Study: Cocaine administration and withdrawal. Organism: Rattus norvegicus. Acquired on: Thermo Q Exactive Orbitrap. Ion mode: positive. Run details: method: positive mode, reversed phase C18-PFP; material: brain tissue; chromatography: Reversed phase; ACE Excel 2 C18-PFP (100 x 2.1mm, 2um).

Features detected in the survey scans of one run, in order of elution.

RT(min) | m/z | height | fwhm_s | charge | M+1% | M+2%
3.49 | 445.1 | 5.9e4 | 3 | - | - | -
3.49 | 704.3 | 5.8e4 | 2 | 1 | 44 | -
3.49 | 375.8 | 5.0e4 | 2 | - | - | -
3.49 | 771.6 | 4.8e4 | 2 | - | - | -
3.49 | 944.6 | 4.6e4 | 2 | - | - | -
3.49 | 919.8 | 4.5e4 | 2 | - | - | -
3.49 | 632.7 | 4.0e4 | 3 | 1 | 35 | -
3.49 | 240.2 | 4.0e4 | 3 | - | - | -
3.49 | 578.4 | 3.7e4 | 2 | - | - | -
3.49 | 896.6 | 3.6e4 | 3 | - | - | -
3.49 | 758.0 | 3.4e4 | 4 | 1 | 59 | -
3.49 | 727.9 | 3.2e4 | 6 | 1 | 45 | -
3.49 | 730.5 | 3.1e4 | 4 | - | - | -
3.49 | 883.8 | 1.2e5 | 3 | 1 | 70 | -
3.49 | 784.9 | 8.0e4 | 2 | - | - | -
3.49 | 736.4 | 5.7e4 | 2 | - | - | -
3.49 | 289.1 | 5.4e4 | 4 | - | - | -
3.49 | 811.9 | 4.1e4 | 3 | - | - | -
3.50 | 117.2 | 5.2e4 | 4 | - | - | -
3.51 | 920.9 | 9.6e4 | 3 | - | - | -
3.51 | 588.4 | 6.6e4 | 2 | 1 | 57 | 27
3.51 | 260.1 | 6.4e4 | 3 | - | - | -
3.51 | 214.0 | 6.0e4 | 3 | - | - | -
3.51 | 350.3 | 3.2e4 | 2 | - | - | -
3.51 | 691.1 | 5.9e4 | 4 | - | - | -
3.51 | 851.2 | 3.4e4 | 3 | - | - | -
3.51 | 682.5 | 3.1e4 | 5 | - | - | -
3.52 | 859.6 | 6.2e4 | 3 | 1 | 66 | -
3.52 | 979.9 | 3.4e4 | 3 | - | - | -
3.52 | 923.8 | 3.1e4 | 5 | - | - | -
3.52 | 700.3 | 3.1e4 | 3 | 1 | 48 | -
3.53 | 348.8 | 8.5e4 | 2 | 1 | 16 | -
3.53 | 696.4 | 8.1e4 | 2 | 1 | 47 | 15
3.53 | 340.3 | 5.0e4 | 2 | - | - | -
3.53 | 821.0 | 3.6e4 | 3 | - | - | -
3.53 | 685.2 | 3.2e4 | 3 | - | - | -
3.53 | 218.0 | 6.3e4 | 6 | - | - | -
3.53 | 685.9 | 5.0e4 | 3 | - | - | -
3.53 | 299.2 | 3.3e4 | 5 | - | - | -
3.54 | 329.4 | 5.1e4 | 6 | - | - | -
3.54 | 970.7 | 4.5e4 | 6 | - | - | -
3.54 | 391.3 | 4.1e4 | 3 | - | - | -
3.54 | 686.3 | 3.2e4 | 2 | - | - | -
3.54 | 631.1 | 3.2e4 | 4 | - | - | -
3.55 | 390.3 | 8.1e4 | 2 | - | - | -
3.55 | 416.3 | 5.2e4 | 2 | - | - | -
3.55 | 895.8 | 4.0e4 | 2 | - | - | -
3.55 | 209.0 | 3.9e4 | 10 | - | - | -
3.55 | 776.3 | 3.7e4 | 2 | - | - | -
3.55 | 399.4 | 3.4e4 | 2 | - | - | -
3.55 | 389.3 | 1.4e5 | 2 | - | - | -
3.55 | 208.1 | 4.7e4 | 4 | - | - | -
3.55 | 970.0 | 4.7e4 | 4 | - | - | -
3.55 | 687.3 | 4.2e4 | 3 | - | - | -
3.55 | 261.2 | 3.6e4 | 3 | - | - | -
3.55 | 902.3 | 3.1e4 | 4 | - | - | -
3.56 | 916.2 | 4.2e4 | 4 | - | - | -
3.57 | 824.6 | 6.2e4 | 2 | - | - | -
3.57 | 714.0 | 4.0e4 | 3 | - | - | -
3.57 | 306.2 | 1.0e5 | 2 | 1 | 26 | -
3.57 | 347.3 | 3.5e4 | 2 | - | - | -
3.57 | 149.1 | 3.3e4 | 12 | - | - | -
3.58 | 204.2 | 1.2e5 | 3 | - | - | -
3.58 | 343.2 | 7.6e4 | 3 | - | - | -
3.58 | 304.1 | 6.6e4 | 2 | - | - | -
3.58 | 344.3 | 4.5e4 | 2 | - | - | -
3.58 | 557.5 | 3.4e4 | 2 | - | - | -
3.59 | 372.2 | 4.9e4 | 3 | - | - | -
3.59 | 668.6 | 4.3e4 | 2 | - | - | -
3.59 | 847.7 | 3.6e4 | 2 | - | - | -
3.59 | 342.5 | 3.0e4 | 4 | - | - | -
3.59 | 370.9 | 1.0e5 | 2 | - | - | -
3.59 | 379.9 | 9.6e4 | 2 | - | - | -
3.59 | 740.4 | 7.3e4 | 2 | 1 | 45 | 16
3.59 | 921.7 | 5.2e4 | 2 | - | - | -
3.59 | 381.7 | 4.3e4 | 3 | - | - | -
3.59 | 889.2 | 3.7e4 | 2 | - | - | -
3.59 | 362.4 | 3.3e4 | 2 | - | - | -
3.60 | 893.4 | 4.5e4 | 2 | - | - | -
3.61 | 905.5 | 1.3e5 | 2 | - | - | -
3.61 | 853.6 | 1.2e5 | 2 | 1 | 45 | -
3.61 | 852.9 | 1.2e5 | 3 | - | - | -
3.61 | 915.0 | 8.5e4 | 2 | 1 | 66 | -
3.61 | 897.1 | 8.0e4 | 3 | - | - | -
3.61 | 377.2 | 6.7e4 | 2 | - | - | -
3.61 | 438.3 | 6.0e4 | 2 | - | - | -
3.61 | 174.2 | 4.6e4 | 55 | - | - | -
3.61 | 421.3 | 3.8e4 | 3 | - | - | -
3.61 | 895.3 | 3.0e4 | 4 | - | - | -
3.61 | 897.7 | 7.0e4 | 2 | 1 | 59 | 28
3.61 | 690.8 | 6.8e4 | 3 | - | - | -
3.61 | 162.0 | 6.7e4 | 12 | - | - | -
3.61 | 746.1 | 6.4e4 | 3 | - | - | -
3.61 | 924.4 | 5.5e4 | 2 | 1 | 41 | -
3.61 | 944.3 | 4.3e4 | 1 | - | - | -
3.61 | 926.8 | 3.8e4 | 3 | - | - | -
3.61 | 688.5 | 3.8e4 | 3 | - | - | -
3.61 | 913.0 | 3.2e4 | 2 | - | - | -
3.62 | 824.1 | 7.9e4 | 3 | - | - | -
3.62 | 928.2 | 6.9e4 | 2 | - | - | -
3.62 | 868.7 | 5.5e4 | 4 | - | - | -
3.62 | 973.6 | 5.5e4 | 2 | - | - | -
3.62 | 930.2 | 3.4e4 | 3 | - | - | -
3.62 | 835.7 | 3.3e4 | 4 | - | - | -
3.62 | 714.5 | 3.3e4 | 5 | - | - | -
3.62 | 927.4 | 3.1e4 | 3 | - | - | -
3.63 | 891.6 | 6.2e4 | 2 | - | - | -
3.63 | 745.3 | 5.4e4 | 4 | - | - | -
3.63 | 843.8 | 4.6e4 | 3 | - | - | -
3.63 | 951.6 | 3.9e4 | 3 | - | - | -
3.63 | 273.2 | 3.8e4 | 3 | - | - | -
3.63 | 823.6 | 3.1e4 | 6 | - | - | -
3.63 | 812.9 | 1.2e5 | 3 | - | - | -
3.63 | 892.1 | 9.5e4 | 3 | - | - | -
3.63 | 745.7 | 8.0e4 | 3 | - | - | -
3.63 | 861.3 | 4.3e4 | 2 | - | - | -
3.63 | 891.3 | 3.7e4 | 4 | - | - | -
3.63 | 907.0 | 3.3e4 | 3 | 1 | 54 | -
3.63 | 973.1 | 3.0e4 | 5 | - | - | -
3.64 | 394.3 | 5.8e4 | 2 | - | - | -
3.64 | 855.1 | 3.7e4 | 5 | - | - | -
3.65 | 345.3 | 5.0e4 | 2 | - | - | -
3.66 | 352.3 | 9.1e4 | 2 | 1 | 29 | -
3.66 | 784.4 | 3.8e4 | 3 | - | - | -
3.66 | 384.3 | 3.5e4 | 3 | - | - | -
3.66 | 393.3 | 3.3e4 | 4 | - | - | -
3.66 | 737.5 | 3.2e4 | 2 | - | - | -
3.66 | 392.7 | 8.6e4 | 2 | - | - | -
3.66 | 460.4 | 6.9e4 | 2 | 1 | 36 | -
3.66 | 938.5 | 6.6e4 | 3 | - | - | -
3.66 | 952.7 | 4.1e4 | 7 | 1 | 66 | -
3.66 | 403.8 | 4.1e4 | 2 | - | - | -
3.66 | 540.2 | 4.0e4 | 3 | - | - | -
3.66 | 797.5 | 4.0e4 | 4 | - | - | -
3.66 | 736.1 | 3.6e4 | 2 | - | - | -
3.66 | 176.1 | 3.5e4 | 13 | - | - | -
3.66 | 869.2 | 3.3e4 | 3 | - | - | -
3.66 | 857.8 | 3.1e4 | 4 | - | - | -
3.66 | 730.4 | 3.0e4 | 3 | - | - | -
3.67 | 903.0 | 3.5e4 | 7 | 1 | 46 | -
3.68 | 834.9 | 5.5e4 | 2 | - | - | -
3.68 | 540.5 | 5.1e4 | 2 | - | - | -
3.68 | 805.9 | 3.5e4 | 7 | - | - | -
3.68 | 939.7 | 5.7e4 | 3 | - | - | -
3.68 | 89.3 | 4.1e4 | 11 | - | - | -
3.68 | 121.2 | 3.6e4 | 10 | - | - | -
3.68 | 721.7 | 3.5e4 | 4 | - | - | -
3.69 | 901.6 | 1.2e5 | 3 | 1 | 79 | 22
3.69 | 281.2 | 5.9e4 | 2 | - | - | -
3.70 | 103.2 | 7.0e4 | 93 | - | - | -
3.70 | 704.4 | 4.3e4 | 6 | - | - | -
3.70 | 168.1 | 1.5e5 | 2 | - | - | -
3.70 | 416.1 | 9.9e4 | 2 | 1 | 25 | -
3.70 | 396.1 | 8.4e4 | 2 | - | - | -
3.70 | 935.5 | 5.7e4 | 5 | - | - | -
3.70 | 394.3 | 5.2e4 | 2 | - | - | -
3.70 | 909.4 | 5.0e4 | 2 | - | - | -
3.70 | 401.9 | 4.6e4 | 4 | - | - | -
3.70 | 321.1 | 3.8e4 | 2 | - | - | -
3.70 | 394.9 | 3.7e4 | 3 | - | - | -
3.70 | 408.2 | 3.7e4 | 4 | - | - | -
3.70 | 322.1 | 3.6e4 | 2 | - | - | -
3.70 | 547.7 | 3.1e4 | 1 | - | - | -
3.71 | 183.0 | 1.3e5 | 2 | - | - | -
3.71 | 429.9 | 1.1e5 | 2 | - | - | -
3.71 | 415.5 | 1.0e5 | 2 | - | - | -
3.71 | 414.6 | 9.7e4 | 2 | - | - | -
3.71 | 359.2 | 8.9e4 | 2 | - | - | -
3.71 | 409.0 | 6.3e4 | 1 | - | - | -
3.71 | 400.1 | 6.0e4 | 2 | - | - | -
3.71 | 477.0 | 5.5e4 | 2 | 1 | 42 | -
3.71 | 363.2 | 5.2e4 | 2 | - | - | -
3.71 | 787.0 | 4.9e4 | 2 | 1 | 58 | -
3.71 | 833.5 | 4.3e4 | 2 | - | - | -
3.71 | 429.1 | 4.2e4 | 2 | - | - | -
3.71 | 399.1 | 4.1e4 | 1 | - | - | -
3.71 | 476.0 | 4.0e4 | 2 | - | - | -
3.71 | 190.2 | 3.8e4 | 4 | - | - | -
3.71 | 373.2 | 3.4e4 | 3 | - | - | -
3.71 | 358.4 | 3.2e4 | 4 | - | - | -
3.71 | 557.6 | 3.0e4 | 2 | - | - | -
3.72 | 312.8 | 6.6e4 | 3 | - | - | -
3.72 | 828.5 | 6.4e4 | 2 | - | - | -
3.72 | 406.3 | 5.3e4 | 3 | - | - | -
3.72 | 290.0 | 4.3e4 | 3 | - | - | -
3.72 | 362.2 | 4.1e4 | 3 | - | - | -
3.72 | 426.1 | 3.6e4 | 3 | - | - | -
3.72 | 361.2 | 8.3e4 | 3 | - | - | -
3.72 | 360.2 | 6.9e4 | 3 | - | - | -
3.72 | 562.4 | 6.3e4 | 5 | 1 | 40 | 19
3.72 | 345.2 | 4.8e4 | 2 | - | - | -
3.72 | 346.2 | 3.5e4 | 2 | - | - | -
3.73 | 376.1 | 9.2e4 | 3 | - | - | -
3.73 | 179.4 | 8.9e4 | 4 | - | - | -
3.73 | 793.7 | 4.8e4 | 2 | - | - | -
3.74 | 916.5 | 1.2e5 | 2 | - | - | -
3.74 | 276.2 | 6.3e4 | 2 | 1 | 32 | -
3.74 | 761.1 | 3.5e4 | 4 | - | - | -
3.75 | 584.5 | 7.1e4 | 4 | 1 | 25 | -
3.75 | 375.1 | 5.5e4 | 2 | - | - | -
3.75 | 206.4 | 3.5e4 | 3 | - | - | -
3.76 | 438.3 | 6.7e4 | 2 | - | - | -
3.76 | 504.4 | 5.6e4 | 2 | 1 | 38 | -
3.76 | 916.2 | 5.2e4 | 2 | 1 | 89 | -
3.76 | 749.5 | 5.7e4 | 2 | - | - | -
3.76 | 853.0 | 4.5e4 | 4 | - | - | -
3.76 | 881.3 | 3.5e4 | 6 | - | - | -
3.77 | 436.8 | 8.3e4 | 2 | - | - | -
3.77 | 194.1 | 5.4e4 | 6 | - | - | -
3.77 | 428.2 | 4.0e4 | 2 | - | - | -
3.77 | 314.2 | 3.4e4 | 8 | - | - | -
3.78 | 710.6 | 7.1e4 | 3 | - | - | -
3.78 | 903.7 | 4.6e4 | 3 | - | - | -
3.78 | 313.1 | 4.2e4 | 4 | - | - | -
3.78 | 900.8 | 3.6e4 | 3 | 1 | 64 | -
3.78 | 882.1 | 3.6e4 | 4 | - | - | -
3.78 | 852.2 | 1.4e5 | 2 | - | - | -
3.78 | 275.3 | 4.0e4 | 4 | - | - | -
3.78 | 842.8 | 3.4e4 | 3 | - | - | -
3.79 | 93.1 | 7.2e4 | 20 | - | - | -
3.79 | 193.2 | 4.8e4 | 4 | - | - | -
3.79 | 893.3 | 4.4e4 | 3 | 1 | 72 | -
3.79 | 315.1 | 3.5e4 | 4 | - | - | -
3.79 | 272.2 | 3.4e4 | 3 | - | - | -
3.79 | 331.3 | 3.4e4 | 8 | - | - | -
3.80 | 341.1 | 1.3e5 | 3 | 1 | 28 | -
3.80 | 848.9 | 1.1e5 | 3 | - | - | -
3.80 | 96.1 | 1.1e5 | 2 | - | - | -
3.80 | 896.9 | 8.2e4 | 2 | 1 | 47 | -
3.80 | 899.9 | 6.0e4 | 3 | - | - | -
3.80 | 894.8 | 5.1e4 | 4 | 1 | 53 | -
3.80 | 898.8 | 4.9e4 | 4 | - | - | -
3.80 | 883.9 | 8.2e4 | 2 | 1 | 56 | -
3.80 | 883.3 | 7.3e4 | 4 | - | - | -
3.80 | 340.4 | 6.1e4 | 2 | - | - | -
3.80 | 606.5 | 5.9e4 | 2 | 1 | 22 | -
3.80 | 887.3 | 5.3e4 | 2 | 1 | 86 | -
3.80 | 230.1 | 4.8e4 | 3 | - | - | -
3.81 | 165.1 | 9.7e4 | 3 | - | - | -
3.81 | 460.3 | 6.7e4 | 3 | 1 | 23 | -
3.81 | 211.1 | 5.9e4 | 2 | - | - | -
3.81 | 526.5 | 4.6e4 | 2 | - | - | -
3.81 | 899.1 | 4.2e4 | 4 | - | - | -
3.81 | 233.2 | 3.6e4 | 4 | - | - | -
3.81 | 229.1 | 3.1e4 | 4 | - | - | -
3.82 | 228.2 | 1.0e5 | 2 | - | - | -
3.82 | 458.9 | 8.9e4 | 2 | - | - | -
3.82 | 450.3 | 5.0e4 | 2 | 1 | 24 | -
3.82 | 386.1 | 3.9e4 | 2 | - | - | -
3.82 | 755.9 | 3.2e4 | 3 | 1 | 59 | -
3.82 | 875.9 | 1.0e5 | 2 | 1 | 29 | -
3.82 | 872.6 | 6.2e4 | 2 | - | - | -
3.82 | 95.4 | 5.7e4 | 2 | - | - | -
3.82 | 873.6 | 5.7e4 | 4 | - | - | -
3.82 | 469.8 | 4.4e4 | 2 | - | - | -
3.82 | 868.2 | 3.7e4 | 2 | - | - | -
3.82 | 316.2 | 3.2e4 | 6 | - | - | -
3.83 | 858.7 | 1.1e5 | 2 | 1 | 32 | -
3.83 | 929.9 | 8.4e4 | 2 | - | - | -
3.83 | 874.4 | 6.8e4 | 2 | 1 | 85 | -
3.83 | 351.0 | 6.1e4 | 2 | - | - | -
3.83 | 863.1 | 5.3e4 | 2 | 1 | 48 | -
3.83 | 917.3 | 4.5e4 | 3 | - | - | -
3.83 | 656.7 | 3.1e4 | 2 | - | - | -
3.84 | 206.1 | 1.5e5 | 2 | - | - | -
3.84 | 333.2 | 8.1e4 | 2 | - | - | -
3.84 | 952.5 | 6.2e4 | 2 | - | - | -
3.84 | 871.6 | 5.9e4 | 4 | - | - | -
3.84 | 869.2 | 4.4e4 | 2 | - | - | -
3.84 | 936.8 | 3.2e4 | 4 | - | - | -
3.84 | 779.8 | 7.8e4 | 2 | - | - | -
3.84 | 714.8 | 5.9e4 | 2 | - | - | -
3.84 | 189.1 | 4.9e4 | 2 | - | - | -
3.84 | 455.5 | 3.4e4 | 4 | - | - | -
3.84 | 910.4 | 3.3e4 | 1 | - | - | -
3.84 | 659.9 | 3.1e4 | 2 | 1 | 40 | -
3.85 | 857.6 | 1.1e5 | 2 | - | - | -
3.85 | 548.6 | 4.0e4 | 4 | - | - | -
3.85 | 953.9 | 3.6e4 | 4 | - | - | -
3.85 | 918.1 | 3.4e4 | 2 | - | - | -
3.85 | 374.3 | 3.1e4 | 2 | - | - | -
3.86 | 482.3 | 6.1e4 | 2 | 1 | 51 | -
3.86 | 806.5 | 5.7e4 | 2 | - | - | -
3.86 | 716.7 | 5.3e4 | 1 | - | - | -
3.86 | 387.1 | 4.4e4 | 3 | - | - | -
3.86 | 800.0 | 4.1e4 | 3 | - | - | -
3.86 | 496.3 | 3.7e4 | 3 | 1 | 47 | -
3.86 | 657.3 | 3.6e4 | 4 | 1 | 53 | -
3.86 | 946.3 | 3.1e4 | 4 | - | - | -
3.86 | 626.0 | 1.4e5 | 2 | 1 | 62 | -
3.86 | 625.0 | 1.3e5 | 2 | - | - | -
3.86 | 334.2 | 1.2e5 | 2 | - | - | -
3.86 | 480.8 | 8.0e4 | 2 | - | - | -
3.86 | 619.8 | 7.1e4 | 3 | - | - | -
3.86 | 317.3 | 7.0e4 | 4 | - | - | -
3.86 | 628.4 | 6.5e4 | 4 | 1 | 55 | -
3.86 | 325.3 | 5.7e4 | 3 | 1 | 32 | -
3.86 | 621.8 | 5.2e4 | 2 | - | - | -
3.86 | 390.4 | 4.8e4 | 2 | - | - | -
3.86 | 656.2 | 4.8e4 | 2 | - | - | -
3.86 | 402.1 | 4.7e4 | 2 | - | - | -
3.86 | 410.1 | 4.7e4 | 2 | - | - | -
3.86 | 404.1 | 4.3e4 | 2 | - | - | -
3.86 | 635.9 | 4.1e4 | 3 | - | - | -
3.86 | 921.8 | 3.9e4 | 3 | - | - | -
3.86 | 403.1 | 3.8e4 | 3 | - | - | -
3.86 | 635.1 | 3.7e4 | 2 | - | - | -
3.86 | 134.2 | 3.4e4 | 3 | - | - | -
3.86 | 927.3 | 3.2e4 | 3 | - | - | -
3.87 | 324.2 | 1.3e5 | 2 | - | - | -
3.87 | 401.1 | 6.1e4 | 2 | - | - | -
3.87 | 391.1 | 5.5e4 | 2 | - | - | -
3.87 | 492.1 | 3.4e4 | 2 | - | - | -
3.87 | 412.2 | 3.4e4 | 2 | - | - | -
3.87 | 949.9 | 3.4e4 | 1 | - | - | -
3.87 | 889.2 | 3.0e4 | 4 | - | - | -
3.88 | 95.9 | 1.3e5 | 3 | - | - | -
3.88 | 725.0 | 8.3e4 | 3 | - | - | -
3.88 | 966.3 | 5.2e4 | 5 | 1 | 45 | -
3.88 | 335.2 | 4.8e4 | 2 | - | - | -
3.88 | 526.4 | 3.3e4 | 4 | - | - | -
3.88 | 854.8 | 3.2e4 | 9 | - | - | -
3.88 | 850.7 | 3.2e4 | 2 | - | - | -
3.88 | 411.2 | 3.0e4 | 2 | - | - | -
3.88 | 980.8 | 7.2e4 | 2 | - | - | -
3.88 | 976.1 | 5.0e4 | 2 | - | - | -
3.88 | 227.2 | 4.9e4 | 5 | - | - | -
3.88 | 650.5 | 3.8e4 | 3 | - | - | -
3.88 | 850.2 | 3.4e4 | 5 | - | - | -
3.89 | 173.1 | 1.1e5 | 4 | - | - | -
3.89 | 147.1 | 9.3e4 | 8 | - | - | -
3.89 | 222.1 | 8.0e4 | 3 | - | - | -
3.89 | 190.2 | 7.6e4 | 3 | - | - | -
3.89 | 218.1 | 4.6e4 | 5 | - | - | -
3.89 | 970.7 | 4.6e4 | 3 | - | - | -
3.89 | 740.7 | 3.9e4 | 3 | 1 | 42 | -
3.90 | 504.3 | 8.5e4 | 2 | 1 | 21 | -
3.90 | 164.1 | 5.6e4 | 14 | - | - | -
3.90 | 207.0 | 3.7e4 | 8 | - | - | -
3.90 | 455.4 | 3.6e4 | 2 | 1 | 31 | -
3.91 | 502.9 | 1.1e5 | 2 | - | - | -
3.91 | 672.5 | 3.8e4 | 5 | - | - | -
3.91 | 973.8 | 6.8e4 | 3 | - | - | -
3.91 | 224.1 | 5.7e4 | 3 | - | - | -
3.91 | 283.9 | 4.5e4 | 2 | - | - | -
3.91 | 494.4 | 4.4e4 | 3 | - | - | -
3.92 | 838.3 | 4.2e4 | 3 | 1 | 68 | -
3.92 | 848.7 | 3.5e4 | 2 | - | - | -
3.92 | 454.3 | 3.4e4 | 6 | - | - | -
3.92 | 956.7 | 3.4e4 | 2 | - | - | -
3.92 | 973.2 | 1.1e5 | 3 | 1 | 40 | -
3.92 | 146.2 | 6.5e4 | 19 | - | - | -
3.92 | 213.0 | 4.9e4 | 6 | - | - | -
3.92 | 985.0 | 4.6e4 | 2 | - | - | -
3.92 | 274.2 | 4.0e4 | 2 | - | - | -
3.92 | 991.2 | 3.8e4 | 4 | - | - | -
3.92 | 846.1 | 3.7e4 | 2 | - | - | -
3.92 | 236.2 | 3.2e4 | 9 | - | - | -
3.93 | 293.0 | 1.0e5 | 2 | - | - | -
3.93 | 294.2 | 9.7e4 | 2 | - | - | -
3.93 | 977.4 | 9.7e4 | 3 | - | - | -
3.93 | 975.2 | 7.8e4 | 3 | - | - | -
3.93 | 810.9 | 6.3e4 | 3 | - | - | -
3.93 | 846.6 | 5.2e4 | 3 | 1 | 61 | -
3.93 | 843.5 | 5.1e4 | 2 | - | - | -
3.93 | 159.2 | 5.1e4 | 18 | - | - | -
3.93 | 996.5 | 4.5e4 | 5 | 1 | 64 | -
3.93 | 813.5 | 4.3e4 | 4 | - | - | -
3.93 | 851.6 | 3.7e4 | 4 | - | - | -
3.93 | 833.3 | 3.5e4 | 3 | - | - | -
3.93 | 895.4 | 3.3e4 | 4 | - | - | -
3.93 | 191.2 | 3.3e4 | 9 | - | - | -
3.94 | 810.6 | 1.1e5 | 3 | 1 | 33 | 28
3.94 | 970.2 | 6.9e4 | 2 | 1 | 92 | -
3.94 | 985.8 | 5.9e4 | 1 | - | - | -
3.94 | 965.4 | 5.7e4 | 3 | - | - | -
3.94 | 795.1 | 5.6e4 | 3 | - | - | -
3.94 | 963.7 | 5.5e4 | 3 | - | - | -
3.94 | 896.3 | 5.3e4 | 4 | 1 | 74 | -
3.94 | 977.8 | 4.6e4 | 4 | 1 | 98 | -
3.94 | 983.3 | 4.5e4 | 3 | 1 | 63 | -
3.94 | 828.7 | 4.0e4 | 3 | 1 | 55 | -
3.94 | 840.1 | 3.7e4 | 2 | - | - | -
3.94 | 832.6 | 3.4e4 | 4 | - | - | -
3.94 | 793.5 | 3.0e4 | 3 | - | - | -
3.95 | 524.9 | 1.0e5 | 3 | - | - | -
3.95 | 855.7 | 6.7e4 | 3 | - | - | -
3.95 | 900.7 | 5.0e4 | 3 | 1 | 48 | -
3.95 | 516.3 | 4.7e4 | 2 | - | - | -
3.95 | 792.8 | 4.5e4 | 3 | - | - | -
3.95 | 977.0 | 4.4e4 | 5 | - | - | -
3.95 | 317.2 | 4.2e4 | 3 | - | - | -
3.95 | 535.9 | 4.2e4 | 2 | 1 | 30 | -
3.95 | 318.2 | 4.0e4 | 3 | - | - | -
3.95 | 818.5 | 3.8e4 | 5 | - | - | -
3.95 | 904.6 | 9.7e4 | 3 | 1 | 57 | -
3.95 | 219.3 | 5.6e4 | 2 | - | - | -
3.95 | 845.7 | 4.8e4 | 1 | - | - | -
3.95 | 526.4 | 4.6e4 | 3 | - | - | -
3.95 | 898.6 | 4.1e4 | 2 | - | - | -
